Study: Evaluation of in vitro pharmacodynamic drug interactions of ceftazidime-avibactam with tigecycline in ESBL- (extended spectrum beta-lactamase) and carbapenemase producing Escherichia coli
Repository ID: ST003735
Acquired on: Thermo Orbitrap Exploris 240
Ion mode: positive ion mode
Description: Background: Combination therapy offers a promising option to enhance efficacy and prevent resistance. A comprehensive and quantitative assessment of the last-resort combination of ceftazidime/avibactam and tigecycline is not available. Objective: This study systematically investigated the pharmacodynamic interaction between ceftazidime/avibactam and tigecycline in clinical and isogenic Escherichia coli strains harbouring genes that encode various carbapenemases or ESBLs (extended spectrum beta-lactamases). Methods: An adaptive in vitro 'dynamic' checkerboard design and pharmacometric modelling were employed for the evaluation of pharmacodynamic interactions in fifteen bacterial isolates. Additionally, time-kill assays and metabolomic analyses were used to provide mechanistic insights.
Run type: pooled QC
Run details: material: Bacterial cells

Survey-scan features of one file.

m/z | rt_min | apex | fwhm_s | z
374.2282 | 5.90 | 3.7e6 | 7 | 1
288.1914 | 5.90 | 1.5e6 | 8 | -
182.0810 | 5.90 | 1.3e6 | 11 | -
215.0940 | 5.90 | 1.1e6 | 8 | -
141.0657 | 5.91 | 2.4e6 | 7 | -
296.1682 | 5.91 | 1.4e6 | 7 | -
502.3228 | 5.91 | 1.3e6 | 7 | 1
603.3700 | 5.91 | 7.9e5 | 7 | 1
500.3073 | 5.93 | 2.3e6 | 8 | 1
273.1555 | 5.93 | 7.1e5 | 20 | -
324.1316 | 5.93 | 6.4e5 | 7 | -
104.0527 | 5.94 | 3.8e6 | 4 | -
495.2807 | 5.94 | 2.7e6 | 5 | 1
566.3177 | 5.94 | 1.6e6 | 5 | 1
302.1496 | 5.94 | 1.5e6 | 7 | 1
574.3437 | 5.94 | 1.4e6 | 10 | 1
352.1863 | 5.94 | 8.5e5 | 6 | -
136.0755 | 5.94 | 8.2e5 | 6 | -
617.3857 | 5.94 | 7.7e5 | 7 | 1
488.3073 | 5.96 | 4.1e6 | 5 | 1
274.1759 | 5.96 | 2.5e6 | 7 | 1
76.0755 | 5.96 | 2.2e6 | 9 | -
397.2442 | 5.96 | 2.0e6 | 14 | 1
144.1017 | 5.96 | 1.0e6 | 9 | -
611.3751 | 5.96 | 9.4e5 | 11 | 1
559.3441 | 5.96 | 8.2e5 | 5 | -
500.2233 | 5.96 | 7.4e5 | 9 | -
427.2549 | 5.96 | 6.7e5 | 7 | -
213.1597 | 5.96 | 6.0e5 | 9 | -
354.1996 | 5.96 | 5.7e5 | 18 | -
147.1208 | 5.96 | 5.7e5 | 10 | -
554.3174 | 5.96 | 5.4e5 | 4 | -
630.3157 | 5.97 | 8.9e5 | 7 | 1
61.0104 | 5.97 | 8.8e5 | 6 | -
131.1177 | 5.99 | 3.2e6 | 9 | -
217.0970 | 5.99 | 8.9e5 | 6 | -
379.1948 | 5.99 | 6.3e5 | 7 | -
357.2129 | 6.00 | 4.6e6 | 8 | 1
543.3129 | 6.00 | 1.5e6 | 9 | 1
247.1008 | 6.00 | 1.1e6 | 8 | -
344.1449 | 6.00 | 8.9e5 | 8 | -
681.3833 | 6.00 | 7.6e5 | 6 | 1
706.3789 | 6.00 | 6.7e5 | 6 | -
578.3208 | 6.02 | 2.8e6 | 6 | 1
248.1103 | 6.02 | 1.7e6 | 7 | -
248.1075 | 6.02 | 1.2e6 | 6 | -
643.3474 | 6.02 | 9.8e5 | 8 | 1
355.1608 | 6.02 | 8.9e5 | 8 | -
373.1593 | 6.02 | 7.7e5 | 9 | -
114.0912 | 6.02 | 5.4e5 | 5 | -
699.3401 | 6.04 | 5.7e6 | 7 | 1
173.1282 | 6.04 | 5.4e6 | 7 | 1
471.2921 | 6.04 | 2.2e6 | 6 | 1
603.3166 | 6.04 | 8.3e5 | 6 | -
376.1532 | 6.04 | 7.4e5 | 6 | -
61.7781 | 6.04 | 5.9e5 | 7 | -
721.3221 | 6.05 | 2.1e6 | 7 | 1
358.1604 | 6.05 | 1.6e6 | 7 | 1
628.2996 | 6.05 | 8.7e5 | 7 | 1
606.3159 | 6.05 | 7.2e5 | 7 | -
566.3001 | 6.05 | 6.0e5 | 8 | -
401.1848 | 6.05 | 5.7e5 | 8 | -
372.1559 | 6.07 | 5.6e6 | 10 | -
655.3141 | 6.07 | 3.1e6 | 6 | 1
511.2867 | 6.07 | 3.1e6 | 10 | 1
532.2792 | 6.07 | 2.0e6 | 8 | 1
138.0547 | 6.07 | 1.3e6 | 10 | -
737.2961 | 6.07 | 7.3e5 | 7 | -
471.2807 | 6.08 | 4.9e6 | 21 | 1
520.2792 | 6.08 | 4.5e6 | 11 | 1
61.0105 | 6.08 | 2.6e6 | 11 | -
575.3212 | 6.08 | 1.8e6 | 7 | 1
677.2957 | 6.08 | 1.4e6 | 6 | 1
129.1020 | 6.08 | 1.1e6 | 14 | -
157.0969 | 6.08 | 9.6e5 | 14 | -
611.2880 | 6.08 | 9.3e5 | 4 | -
344.1036 | 6.10 | 4.0e6 | 6 | 1
378.2019 | 6.10 | 3.4e6 | 9 | 1
328.1296 | 6.10 | 1.9e6 | 6 | -
531.2951 | 6.10 | 8.3e5 | 7 | -
226.0820 | 6.10 | 8.0e5 | 12 | -
445.2652 | 6.10 | 6.1e5 | 7 | -
633.2700 | 6.10 | 5.9e5 | 4 | 1
133.0348 | 6.10 | 5.5e5 | 8 | -
591.3160 | 6.11 | 6.0e6 | 6 | 1
330.2019 | 6.11 | 4.3e6 | 7 | 1
102.0548 | 6.11 | 3.6e6 | 13 | -
134.0349 | 6.11 | 3.3e6 | 11 | 1
151.0575 | 6.11 | 2.3e6 | 13 | -
657.3244 | 6.11 | 1.2e6 | 7 | 1
613.2976 | 6.11 | 1.2e6 | 5 | -
316.1973 | 6.11 | 1.0e6 | 7 | -
508.2794 | 6.11 | 6.3e5 | 5 | -
135.0273 | 6.13 | 2.7e6 | 12 | -
211.1439 | 6.13 | 2.6e6 | 7 | 1
183.1490 | 6.13 | 1.9e6 | 7 | -
251.1135 | 6.13 | 1.4e6 | 9 | -
138.0483 | 6.13 | 1.3e6 | 12 | -
667.3763 | 6.13 | 1.3e6 | 9 | 1
400.1860 | 6.13 | 1.2e6 | 7 | -
320.1963 | 6.13 | 9.7e5 | 9 | 1
245.1493 | 6.13 | 9.5e5 | 10 | -
87.0261 | 6.13 | 9.4e5 | 11 | -
519.2552 | 6.13 | 9.3e5 | 7 | 1
615.3701 | 6.13 | 8.9e5 | 5 | -
505.2761 | 6.13 | 8.7e5 | 7 | 1
663.3702 | 6.13 | 8.7e5 | 5 | 1
601.3542 | 6.13 | 5.8e5 | 7 | -
308.1576 | 6.14 | 5.0e6 | 7 | 1
593.3258 | 6.14 | 2.7e6 | 5 | 1
470.2966 | 6.14 | 2.4e6 | 8 | 1
287.1730 | 6.14 | 2.3e6 | 6 | -
150.0546 | 6.14 | 2.3e6 | 8 | -
490.2403 | 6.14 | 2.0e6 | 20 | -
645.3804 | 6.14 | 1.7e6 | 8 | -
151.0551 | 6.14 | 1.1e6 | 12 | -
109.0631 | 6.14 | 6.6e5 | 15 | -
71.5444 | 6.14 | 6.1e5 | 5 | -
133.0279 | 6.14 | 5.6e5 | 9 | -
728.4171 | 6.14 | 5.6e5 | 6 | -
527.1926 | 6.14 | 5.4e5 | 13 | -
286.1862 | 6.16 | 2.0e6 | 7 | -
150.0549 | 6.16 | 1.4e6 | 4 | -
134.0309 | 6.16 | 6.0e5 | 9 | -
491.2498 | 6.17 | 2.8e6 | 7 | 1
215.1425 | 6.17 | 1.5e6 | 7 | -
313.1212 | 6.17 | 1.0e6 | 6 | -
556.3333 | 6.17 | 9.9e5 | 11 | 1
197.1282 | 6.17 | 9.2e5 | 10 | -
511.3231 | 6.17 | 9.2e5 | 7 | -
74.0599 | 6.17 | 8.6e5 | 19 | -
302.2070 | 6.17 | 6.7e5 | 16 | -
400.2186 | 6.19 | 2.6e6 | 12 | 1
527.2815 | 6.19 | 1.1e6 | 7 | 1
352.1863 | 6.19 | 1.1e6 | 7 | -
185.1282 | 6.19 | 8.7e5 | 9 | -
465.2315 | 6.19 | 7.6e5 | 10 | -
646.3837 | 6.19 | 5.5e5 | 8 | -
443.2495 | 6.21 | 4.3e6 | 13 | 1
457.2652 | 6.21 | 2.2e6 | 17 | 1
204.1360 | 6.21 | 7.8e5 | 7 | -
419.1444 | 6.22 | 2.2e6 | 6 | 1
60.0555 | 6.22 | 1.7e6 | 4 | -
399.2235 | 6.22 | 5.9e5 | 15 | -
157.1333 | 6.24 | 2.5e6 | 10 | 1
588.3593 | 6.24 | 1.1e6 | 7 | 1
369.2492 | 6.24 | 8.1e5 | 8 | -
203.1338 | 6.24 | 6.7e5 | 6 | -
229.1181 | 6.24 | 5.5e5 | 12 | -
555.2441 | 6.25 | 1.2e6 | 16 | 1
599.3754 | 6.25 | 9.6e5 | 6 | 1
733.4328 | 6.25 | 9.5e5 | 6 | 1
683.3710 | 6.25 | 8.7e5 | 15 | 1
433.2764 | 6.25 | 8.1e5 | 5 | -
396.2103 | 6.25 | 7.4e5 | 7 | -
412.1838 | 6.25 | 6.3e5 | 7 | -
227.1520 | 6.27 | 7.0e5 | 7 | -
473.2824 | 6.28 | 8.9e5 | 7 | 1
508.2873 | 6.28 | 8.9e5 | 7 | 1
60.0555 | 6.30 | 3.1e6 | 7 | -
209.1283 | 6.30 | 2.0e6 | 11 | 1
74.0599 | 6.30 | 9.2e5 | 5 | -
487.1948 | 6.30 | 8.7e5 | 12 | 1
436.2162 | 6.30 | 6.8e5 | 14 | -
674.3859 | 6.30 | 6.0e5 | 8 | -
449.2390 | 6.31 | 5.5e6 | 12 | 1
414.2343 | 6.31 | 4.3e6 | 10 | 1
419.2609 | 6.31 | 1.6e6 | 8 | 1
456.2085 | 6.31 | 9.1e5 | 6 | -
431.2496 | 6.31 | 7.4e5 | 7 | -
471.2207 | 6.31 | 7.4e5 | 14 | 1
452.1901 | 6.31 | 6.5e5 | 10 | -
585.3597 | 6.33 | 2.7e6 | 10 | 1
441.2339 | 6.33 | 2.3e6 | 21 | 1
172.0967 | 6.33 | 2.2e6 | 8 | -
200.1028 | 6.33 | 1.6e6 | 16 | -
359.1446 | 6.33 | 1.4e6 | 6 | -
429.2704 | 6.33 | 1.1e6 | 10 | -
215.1319 | 6.33 | 9.5e5 | 12 | -
226.1297 | 6.35 | 3.2e6 | 6 | 1
145.1082 | 6.36 | 4.4e6 | 7 | 1
120.0806 | 6.36 | 4.4e6 | 28 | -
582.3238 | 6.36 | 2.7e6 | 9 | 1
102.0548 | 6.36 | 8.0e5 | 18 | -
398.1684 | 6.38 | 6.2e6 | 6 | 1
382.1945 | 6.38 | 5.8e6 | 6 | 1
320.1713 | 6.38 | 4.7e6 | 7 | 1
719.4172 | 6.38 | 4.2e6 | 6 | 1
243.1337 | 6.38 | 3.1e6 | 19 | 1
225.1233 | 6.38 | 1.0e6 | 10 | -
157.0969 | 6.38 | 9.7e5 | 8 | -
191.1177 | 6.38 | 9.2e5 | 6 | -
361.2096 | 6.38 | 9.0e5 | 7 | -
215.1333 | 6.38 | 8.0e5 | 14 | -
472.2758 | 6.38 | 7.1e5 | 9 | -
84.0806 | 6.38 | 6.7e5 | 23 | -
217.1458 | 6.38 | 6.2e5 | 14 | -
645.4168 | 6.38 | 5.8e5 | 6 | -
86.0948 | 6.38 | 5.4e5 | 7 | -
491.2496 | 6.39 | 3.9e6 | 7 | 1
574.3438 | 6.39 | 3.3e6 | 9 | 1
380.1925 | 6.39 | 2.4e6 | 7 | 1
130.0497 | 6.39 | 2.3e6 | 9 | -
741.3990 | 6.39 | 1.6e6 | 6 | 1
638.3387 | 6.39 | 1.2e6 | 6 | 1
212.0375 | 6.39 | 1.0e6 | 7 | -
197.1283 | 6.39 | 8.2e5 | 9 | -
757.3727 | 6.39 | 6.7e5 | 6 | 1
169.1333 | 6.39 | 5.6e5 | 12 | -
675.3909 | 6.39 | 5.6e5 | 9 | -
90.0548 | 6.41 | 1.8e6 | 8 | -
592.3543 | 6.41 | 7.1e5 | 7 | 1
187.1439 | 6.42 | 5.7e6 | 12 | 1
281.1492 | 6.42 | 4.1e6 | 7 | 1
255.1312 | 6.42 | 3.6e6 | 8 | 1
74.0599 | 6.42 | 2.7e6 | 10 | -
234.1464 | 6.42 | 2.2e6 | 9 | -
126.0772 | 6.42 | 1.7e6 | 8 | -
444.2447 | 6.42 | 1.0e6 | 10 | 1
288.1914 | 6.42 | 9.7e5 | 18 | 1
397.2553 | 6.42 | 8.3e5 | 10 | -
74.0586 | 6.42 | 8.0e5 | 10 | -
238.1071 | 6.42 | 7.9e5 | 6 | -
488.2530 | 6.42 | 6.5e5 | 20 | -
116.0898 | 6.44 | 2.2e6 | 14 | -
215.1430 | 6.44 | 1.8e6 | 8 | -
271.1052 | 6.44 | 1.4e6 | 8 | -
366.2021 | 6.44 | 1.2e6 | 8 | 1
215.1466 | 6.44 | 5.7e5 | 8 | -
499.2756 | 6.47 | 1.1e6 | 10 | 1
97.0759 | 6.47 | 7.3e5 | 14 | -
414.1665 | 6.47 | 6.2e5 | 7 | -
415.2547 | 6.49 | 7.4e5 | 10 | 1
381.1531 | 6.49 | 5.5e5 | 9 | -
90.0548 | 6.50 | 1.9e6 | 20 | -
456.2447 | 6.50 | 1.4e6 | 8 | 1
346.1969 | 6.50 | 1.1e6 | 13 | 1
338.1682 | 6.50 | 1.1e6 | 19 | 1
478.2057 | 6.52 | 7.4e5 | 7 | -
387.2598 | 6.52 | 7.3e5 | 7 | -
521.2710 | 6.53 | 1.9e6 | 5 | 1
74.0599 | 6.53 | 1.4e6 | 8 | -
462.2320 | 6.53 | 9.8e5 | 10 | 1
313.1214 | 6.53 | 9.6e5 | 6 | -
419.2497 | 6.53 | 9.5e5 | 6 | 1
301.1754 | 6.53 | 6.0e5 | 9 | -
530.3177 | 6.53 | 5.4e5 | 24 | -
376.1861 | 6.55 | 2.4e6 | 7 | 1
148.0966 | 6.55 | 1.5e6 | 17 | -
416.1788 | 6.55 | 1.2e6 | 6 | 1
199.1076 | 6.55 | 1.0e6 | 7 | -
432.1528 | 6.55 | 9.5e5 | 6 | -
556.3332 | 6.55 | 6.9e5 | 14 | -
545.3283 | 6.55 | 5.9e5 | 6 | -
74.0235 | 6.55 | 5.9e5 | 7 | -
331.1972 | 6.56 | 3.6e6 | 6 | 1
455.2496 | 6.56 | 1.2e6 | 6 | 1
353.1791 | 6.56 | 8.4e5 | 9 | -
598.3183 | 6.56 | 6.9e5 | 9 | 1
175.1076 | 6.56 | 6.3e5 | 9 | -
412.1823 | 6.58 | 1.8e6 | 6 | 1
369.1531 | 6.58 | 7.9e5 | 6 | -
214.1548 | 6.58 | 6.8e5 | 13 | -
448.2759 | 6.59 | 1.8e6 | 5 | 1
529.2612 | 6.59 | 1.1e6 | 6 | -
529.2971 | 6.61 | 3.0e6 | 7 | 1
245.1605 | 6.61 | 1.6e6 | 6 | -
83.0490 | 6.61 | 1.3e6 | 6 | -
72.0797 | 6.61 | 1.1e6 | 9 | -
241.1545 | 6.61 | 9.1e5 | 36 | -
551.2790 | 6.61 | 5.7e5 | 6 | -
421.2651 | 6.62 | 1.7e6 | 6 | 1
119.0830 | 6.62 | 1.4e6 | 12 | -
518.3176 | 6.62 | 1.1e6 | 10 | 1
287.1791 | 6.62 | 8.5e5 | 16 | -
82.0650 | 6.62 | 6.9e5 | 6 | -
435.2807 | 6.62 | 6.7e5 | 6 | -
72.0719 | 6.62 | 6.1e5 | 12 | -
403.2547 | 6.62 | 5.9e5 | 6 | -
130.0860 | 6.64 | 5.9e6 | 8 | -
308.1575 | 6.64 | 1.0e6 | 6 | -
477.2911 | 6.64 | 6.3e5 | 5 | -
326.1682 | 6.66 | 2.7e6 | 6 | 1
342.1421 | 6.66 | 2.3e6 | 6 | 1
354.1421 | 6.66 | 9.9e5 | 7 | -
313.1325 | 6.66 | 8.8e5 | 11 | -
516.3019 | 6.66 | 7.2e5 | 8 | 1
324.1315 | 6.66 | 6.9e5 | 6 | -
523.2755 | 6.66 | 5.8e5 | 6 | -
340.1840 | 6.66 | 5.5e5 | 10 | -
318.2019 | 6.67 | 4.9e6 | 11 | 1
76.0940 | 6.67 | 2.8e6 | 14 | -
359.1444 | 6.67 | 1.4e6 | 6 | 1
401.1551 | 6.67 | 1.3e6 | 6 | -
661.3753 | 6.67 | 1.0e6 | 5 | -
245.1493 | 6.67 | 1.0e6 | 8 | -
401.2866 | 6.67 | 9.5e5 | 36 | -
173.1283 | 6.67 | 8.3e5 | 30 | -
380.1787 | 6.67 | 7.9e5 | 6 | -
476.2235 | 6.67 | 7.1e5 | 8 | -
245.1241 | 6.67 | 6.3e5 | 12 | -
396.1528 | 6.67 | 5.6e5 | 5 | -
445.2652 | 6.67 | 5.5e5 | 6 | -
403.1395 | 6.69 | 7.3e5 | 3 | -
401.1242 | 6.69 | 6.6e5 | 4 | -
328.2227 | 6.69 | 6.3e5 | 12 | -
123.1028 | 6.70 | 4.0e6 | 13 | -
429.2702 | 6.70 | 1.6e6 | 6 | 1
156.0765 | 6.70 | 1.1e6 | 10 | -
475.2216 | 6.70 | 9.5e5 | 5 | -
116.0529 | 6.70 | 8.8e5 | 4 | -
300.2026 | 6.72 | 3.9e6 | 9 | 1
178.0860 | 6.72 | 1.2e6 | 6 | -
383.2397 | 6.72 | 1.1e6 | 8 | 1
600.3340 | 6.72 | 9.3e5 | 9 | 1
73.0777 | 6.72 | 6.8e5 | 14 | -
344.1448 | 6.73 | 4.9e6 | 6 | 1
198.1235 | 6.73 | 4.3e6 | 11 | -
484.2869 | 6.73 | 2.9e6 | 7 | 1
459.2080 | 6.73 | 2.6e6 | 5 | 1
553.3335 | 6.73 | 2.2e6 | 20 | 1
305.1128 | 6.73 | 1.7e6 | 5 | -
116.0870 | 6.73 | 1.5e6 | 4 | -
366.1267 | 6.73 | 9.2e5 | 6 | -
683.3709 | 6.73 | 7.9e5 | 10 | 1
72.0890 | 6.73 | 7.2e5 | 9 | -
447.2443 | 6.73 | 5.7e5 | 6 | -
483.1688 | 6.75 | 7.8e5 | 5 | -
116.0875 | 6.76 | 3.2e6 | 6 | -
272.1601 | 6.76 | 2.2e6 | 10 | 1
181.0970 | 6.76 | 1.5e6 | 9 | -
634.2706 | 6.76 | 5.6e5 | 4 | -
260.1602 | 6.79 | 3.8e6 | 6 | 1
275.2073 | 6.79 | 2.2e6 | 42 | 1
535.2267 | 6.79 | 1.2e6 | 7 | 1
431.2494 | 6.79 | 9.3e5 | 5 | -
375.2235 | 6.79 | 8.9e5 | 6 | -
131.0813 | 6.79 | 7.4e5 | 8 | -
298.1157 | 6.79 | 6.0e5 | 6 | -
228.1452 | 6.81 | 5.4e6 | 7 | 1
292.1651 | 6.81 | 5.4e6 | 7 | 1
200.1140 | 6.81 | 3.2e6 | 6 | -
519.2529 | 6.81 | 2.6e6 | 8 | 1
514.1712 | 6.81 | 1.4e6 | 5 | -
171.1126 | 6.81 | 1.3e6 | 6 | -
376.1897 | 6.81 | 1.3e6 | 7 | -
282.1419 | 6.81 | 1.2e6 | 5 | -
399.1081 | 6.81 | 9.7e5 | 11 | -
70.0568 | 6.81 | 9.1e5 | 15 | -
274.1758 | 6.83 | 5.5e6 | 6 | 1
461.2599 | 6.83 | 4.3e6 | 6 | 1
330.2019 | 6.83 | 2.8e6 | 7 | 1
70.0634 | 6.83 | 1.1e6 | 6 | -
199.1439 | 6.83 | 1.0e6 | 6 | -
516.2181 | 6.83 | 9.6e5 | 4 | -
211.1049 | 6.83 | 7.1e5 | 5 | -
568.3077 | 6.83 | 5.4e5 | 11 | -
296.1575 | 6.84 | 6.9e5 | 6 | -
71.0620 | 6.84 | 6.6e5 | 16 | -
339.1658 | 6.84 | 6.4e5 | 8 | -
413.2027 | 6.84 | 6.2e5 | 6 | -
117.0674 | 6.86 | 4.4e6 | 16 | -
286.2121 | 6.86 | 3.9e6 | 8 | -
381.1529 | 6.86 | 1.1e6 | 7 | -
223.1075 | 6.86 | 9.3e5 | 8 | -
633.3797 | 6.86 | 7.1e5 | 5 | -
425.1790 | 6.86 | 5.7e5 | 20 | -
365.1790 | 6.87 | 2.2e6 | 8 | -
412.1895 | 6.87 | 1.2e6 | 6 | -
74.0784 | 6.87 | 9.7e5 | 14 | -
645.4169 | 6.87 | 8.1e5 | 5 | -
68.0493 | 6.87 | 7.9e5 | 17 | -
570.3235 | 6.87 | 7.8e5 | 7 | -
417.2339 | 6.87 | 7.6e5 | 9 | -
213.1595 | 6.89 | 4.8e6 | 6 | 1
741.3991 | 6.89 | 4.5e6 | 6 | 1
702.4018 | 6.89 | 4.1e6 | 6 | 1
475.2754 | 6.89 | 2.1e6 | 6 | 1
185.1646 | 6.89 | 2.1e6 | 5 | -
182.0809 | 6.89 | 1.2e6 | 5 | -
783.4113 | 6.89 | 1.1e6 | 4 | -
72.0797 | 6.89 | 9.1e5 | 8 | -
148.0602 | 6.89 | 8.8e5 | 6 | -
247.1284 | 6.89 | 8.5e5 | 5 | -
555.3126 | 6.89 | 8.5e5 | 11 | -
675.3912 | 6.89 | 6.0e5 | 9 | -
638.3390 | 6.89 | 5.8e5 | 7 | -
724.3837 | 6.89 | 5.6e5 | 6 | -
398.1682 | 6.90 | 4.2e6 | 6 | 1
572.3279 | 6.90 | 3.3e6 | 6 | 1
517.2972 | 6.90 | 1.2e6 | 4 | -
677.3496 | 6.90 | 1.2e6 | 5 | -
361.2094 | 6.90 | 1.0e6 | 7 | -
746.4276 | 6.90 | 8.2e5 | 8 | -
561.2905 | 6.90 | 7.4e5 | 5 | -
388.2190 | 6.90 | 5.9e5 | 8 | -
493.2651 | 6.90 | 5.4e5 | 7 | -
318.1444 | 6.92 | 5.5e6 | 9 | 1
143.1177 | 6.92 | 2.5e6 | 11 | -
116.0629 | 6.92 | 2.1e6 | 7 | -
